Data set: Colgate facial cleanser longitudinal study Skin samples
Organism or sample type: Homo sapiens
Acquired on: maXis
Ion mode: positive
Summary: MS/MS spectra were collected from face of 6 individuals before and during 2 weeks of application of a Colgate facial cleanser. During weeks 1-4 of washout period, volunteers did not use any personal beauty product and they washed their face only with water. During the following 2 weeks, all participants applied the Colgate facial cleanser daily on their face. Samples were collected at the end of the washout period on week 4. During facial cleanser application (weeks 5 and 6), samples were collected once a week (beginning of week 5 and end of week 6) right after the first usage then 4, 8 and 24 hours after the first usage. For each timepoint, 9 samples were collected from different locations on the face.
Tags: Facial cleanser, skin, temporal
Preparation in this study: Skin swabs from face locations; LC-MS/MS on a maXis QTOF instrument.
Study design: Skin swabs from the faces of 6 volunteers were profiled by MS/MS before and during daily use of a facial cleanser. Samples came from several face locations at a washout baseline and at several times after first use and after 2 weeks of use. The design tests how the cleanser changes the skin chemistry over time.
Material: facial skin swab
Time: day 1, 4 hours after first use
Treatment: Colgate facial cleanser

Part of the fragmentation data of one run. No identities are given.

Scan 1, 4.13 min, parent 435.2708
89.060	4
163.078	4
181.050	5
181.123	6
193.086	6
251.127	4
401.273	5
417.251	7
433.256	8
435.272	100

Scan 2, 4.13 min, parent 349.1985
95.050	12
177.094	8
184.073	9
189.091	11
189.123	11
190.098	8
213.143	17
291.155	10
293.211	11
349.201	100

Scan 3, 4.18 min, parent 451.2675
87.043	8
163.117	10
215.178	9
251.130	11
285.124	11
309.168	12
335.185	18
449.205	8
449.255	32
451.267	100

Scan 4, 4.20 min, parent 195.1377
81.071	54
91.058	51
107.086	63
131.086	69
133.102	73
135.118	56
149.129	57
159.117	100
160.117	38
177.127	33

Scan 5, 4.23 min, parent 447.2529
85.062	18
86.096	18
161.092	11
167.066	14
176.158	11
298.129	12
411.234	14
412.284	13
445.202	12
447.248	100

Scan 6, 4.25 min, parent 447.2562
83.048	88
233.079	100
255.179	84
260.167	89
279.155	98
326.146	94
389.193	83
391.207	81
410.284	86
445.247	88

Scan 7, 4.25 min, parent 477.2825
113.059	19
185.119	23
187.109	19
191.066	27
221.136	20
243.129	20
443.267	22
457.254	21
475.271	100
477.281	84

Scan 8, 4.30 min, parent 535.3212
149.055	5
191.070	5
265.080	5
297.173	5
417.216	5
419.241	11
519.326	7
533.246	5
533.299	20
535.317	100

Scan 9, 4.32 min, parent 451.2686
120.101	14
121.038	16
183.104	24
189.113	20
227.130	21
233.077	21
415.233	37
433.266	16
449.257	38
451.267	100

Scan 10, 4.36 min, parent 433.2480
107.087	32
171.105	23
189.111	50
227.126	96
228.133	19
245.138	62
397.217	17
415.229	100
416.238	38
431.273	23

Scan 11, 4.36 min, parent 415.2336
139.078	32
185.083	31
189.115	39
227.125	42
269.204	43
293.223	34
295.096	31
399.243	57
413.234	36
415.232	100

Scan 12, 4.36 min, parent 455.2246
133.087	21
165.091	38
187.115	22
293.201	19
295.157	20
355.160	19
435.237	19
453.233	23
453.275	57
455.230	100

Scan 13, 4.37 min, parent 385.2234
97.069	58
177.055	65
182.092	100
210.161	56
248.178	61
257.188	62
268.224	59
327.185	61
337.307	58
383.208	64

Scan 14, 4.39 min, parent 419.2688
101.059	47
127.077	49
167.072	97
196.147	63
207.121	52
261.103	48
298.116	52
371.159	47
401.257	53
417.255	100

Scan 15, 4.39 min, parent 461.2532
101.061	67
125.094	76
132.107	60
146.076	71
217.159	59
385.212	55
391.241	62
426.260	100
443.243	69
445.256	57

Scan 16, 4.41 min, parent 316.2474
144.100	20
149.061	100
157.105	18
172.060	18
229.017	25
252.078	17
263.197	20
272.170	19
281.209	19
282.093	22

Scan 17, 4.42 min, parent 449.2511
153.091	43
173.134	42
233.107	40
309.170	48
331.184	41
333.169	50
431.255	46
433.263	43
447.234	100
447.264	86

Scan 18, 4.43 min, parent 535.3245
95.047	10
121.103	10
133.084	14
155.104	11
349.190	10
375.179	9
532.296	12
533.270	14
533.312	52
535.324	100

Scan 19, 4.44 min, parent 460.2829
89.062	82
92.055	59
209.122	98
223.131	95
227.132	100
233.084	77
246.142	60
287.166	62
445.250	65
458.319	75

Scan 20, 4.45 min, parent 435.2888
99.043	7
107.085	12
143.109	8
237.224	23
246.141	9
255.231	100
256.229	24
283.026	9
319.187	12
433.252	35

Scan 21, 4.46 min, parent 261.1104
113.111	5
113.124	6
123.085	25
179.073	12
205.157	19
207.180	9
259.184	6
261.113	100

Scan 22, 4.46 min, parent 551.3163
151.075	35
175.075	30
227.130	33
229.158	30
278.182	34
531.265	32
535.318	31
549.253	39
549.307	92
551.312	100

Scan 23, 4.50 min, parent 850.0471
179.070	11
187.079	9
209.084	9
251.161	9
384.215	9
476.273	8
675.984	9
808.002	100
809.003	24
850.050	49

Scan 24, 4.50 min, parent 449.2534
91.056	13
193.122	18
200.123	14
207.141	14
233.160	11
279.158	17
333.173	14
431.243	13
447.233	14
449.252	100

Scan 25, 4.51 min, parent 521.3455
155.101	8
163.113	8
233.145	10
306.148	9
323.183	8
378.223	9
399.202	11
419.243	11
519.330	57
521.343	100

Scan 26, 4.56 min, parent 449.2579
133.093	14
137.062	14
149.100	17
213.145	23
261.123	17
351.223	18
385.221	16
447.235	24
447.257	23
449.256	100

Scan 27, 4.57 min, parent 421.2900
121.108	7
135.080	7
141.094	6
167.068	6
240.232	55
241.261	9
243.141	9
403.283	9
419.279	25
421.290	100

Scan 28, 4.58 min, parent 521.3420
115.040	8
160.058	8
163.115	9
178.134	9
180.075	9
217.122	11
459.241	9
501.324	15
519.329	45
521.341	100

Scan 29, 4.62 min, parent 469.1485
93.072	13
107.051	11
181.122	10
218.170	10
265.248	10
435.323	10
436.290	14
466.252	21
467.298	22
469.147	100

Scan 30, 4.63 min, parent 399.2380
95.082	22
155.071	33
187.073	20
187.141	23
211.129	37
309.225	29
380.706	23
397.181	27
397.256	21
399.238	100

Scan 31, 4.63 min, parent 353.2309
99.078	25
101.072	28
149.100	31
195.104	34
207.139	28
209.080	32
335.095	24
335.246	32
351.211	100
351.285	29

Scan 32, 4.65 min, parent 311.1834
87.042	12
133.099	12
203.175	10
245.185	12
271.115	11
293.214	17
294.215	20
309.129	17
309.203	15
311.185	100

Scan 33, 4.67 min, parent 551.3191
95.082	25
111.087	25
143.103	26
309.127	24
311.189	33
335.182	28
533.305	25
549.305	100
549.383	69
551.314	69

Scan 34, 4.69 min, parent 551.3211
177.063	52
225.110	43
251.124	96
267.194	50
335.183	50
465.276	42
548.379	69
549.299	74
549.330	100
549.364	83

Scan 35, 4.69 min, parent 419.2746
109.098	36
133.109	54
171.104	36
184.075	39
185.094	37
211.089	38
329.216	66
399.236	44
403.278	55
417.259	100

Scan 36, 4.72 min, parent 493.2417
83.053	19
223.132	30
239.135	29
249.109	29
311.187	28
351.181	23
397.226	24
477.316	43
491.298	47
493.242	100

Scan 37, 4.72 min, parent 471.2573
137.064	58
173.133	52
209.124	100
228.128	59
249.128	63
283.158	78
419.290	72
435.255	78
455.267	54
471.252	63

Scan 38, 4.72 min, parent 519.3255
184.076	14
191.102	12
239.175	14
339.951	10
483.312	11
516.314	12
517.217	13
517.273	21
517.308	18
519.328	100

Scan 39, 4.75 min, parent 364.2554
194.159	100
201.163	72
222.178	79
227.108	74
235.191	82
243.095	76
267.111	86
305.117	93
329.248	95
362.193	74

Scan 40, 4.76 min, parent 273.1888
117.057	8
153.088	8
157.085	9
215.033	7
227.135	11
241.231	9
254.237	8
256.176	12
271.279	7
273.188	100

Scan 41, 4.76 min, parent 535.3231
93.068	12
171.115	8
184.073	20
299.200	7
308.199	6
518.329	19
519.334	8
533.314	18
533.360	10
535.325	100

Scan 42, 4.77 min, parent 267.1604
105.072	95
132.091	56
165.129	64
167.034	100
199.092	78
201.161	65
203.143	69
223.133	62
225.147	70
249.155	81

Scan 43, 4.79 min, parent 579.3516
123.073	32
143.110	30
177.112	25
178.058	30
191.138	27
257.137	28
339.180	26
461.291	33
543.310	28
577.329	100

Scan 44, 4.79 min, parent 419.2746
92.055	26
211.107	28
222.095	35
226.185	27
254.182	33
301.203	27
303.157	28
401.253	63
417.217	56
419.272	100

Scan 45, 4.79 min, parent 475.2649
97.066	29
125.059	32
153.087	28
212.170	28
275.195	40
459.266	43
473.244	32
473.293	29
473.347	33
475.260	100

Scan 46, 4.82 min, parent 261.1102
93.074	14
148.119	21
159.100	12
201.112	9
242.243	9
255.188	9
261.109	100

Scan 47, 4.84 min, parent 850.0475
135.080	5
213.113	5
272.259	18
294.234	6
548.265	5
635.965	5
675.979	12
808.006	100
809.007	19
850.049	31

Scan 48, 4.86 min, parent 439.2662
99.045	24
177.121	31
187.108	24
219.175	21
304.215	22
323.188	22
420.256	22
437.280	33
437.332	24
439.270	100

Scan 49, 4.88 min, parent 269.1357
91.052	8
143.107	12
193.115	8
211.098	9
211.214	11
219.211	8
229.220	13
247.220	11
267.160	17
269.134	100

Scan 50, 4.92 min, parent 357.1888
138.064	3
163.073	3
185.081	3
227.183	3
254.247	17
255.248	6
341.245	3
355.202	4
355.237	5
357.188	100

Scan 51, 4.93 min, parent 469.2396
133.084	7
147.115	13
155.105	9
171.138	13
193.159	8
445.223	8
453.249	8
467.215	7
467.248	11
469.239	100

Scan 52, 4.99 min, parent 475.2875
149.057	6
169.072	4
189.051	4
195.108	4
233.127	5
333.170	5
400.262	4
473.248	9
473.281	5
475.292	100

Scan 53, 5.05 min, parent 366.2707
110.073	11
127.113	4
156.076	21
201.121	3
209.115	3
210.108	5
319.159	4
348.253	18
349.259	4
366.272	100

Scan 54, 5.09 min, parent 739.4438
133.085	4
149.169	4
184.070	4
218.090	3
381.256	4
736.503	6
737.402	5
737.446	6
737.491	4
739.444	100

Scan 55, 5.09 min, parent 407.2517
121.036	24
197.115	20
215.148	15
225.156	14
243.133	12
246.122	13
275.232	12
389.248	34
405.225	16
407.247	100

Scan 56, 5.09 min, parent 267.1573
121.066	9
191.180	6
195.137	5
209.117	9
227.193	9
249.150	14
249.188	4
250.107	6
251.205	11
267.155	100

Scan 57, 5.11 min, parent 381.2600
154.060	4
155.111	3
171.133	3
184.106	3
203.188	3
291.179	3
363.217	3
379.203	3
379.253	3
381.260	100

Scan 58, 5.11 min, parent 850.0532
293.216	8
351.164	7
420.017	8
543.979	7
675.977	14
695.986	8
808.003	100
809.001	16
809.975	7
850.043	41

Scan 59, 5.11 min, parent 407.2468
105.073	27
107.076	22
110.071	22
171.133	26
243.138	21
285.132	24
373.095	24
389.248	32
405.228	34
407.252	100

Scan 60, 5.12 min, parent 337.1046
116.077	5
120.089	6
157.107	6
167.076	7
167.108	5
201.126	6
275.198	8
321.244	6
335.219	92
337.103	100
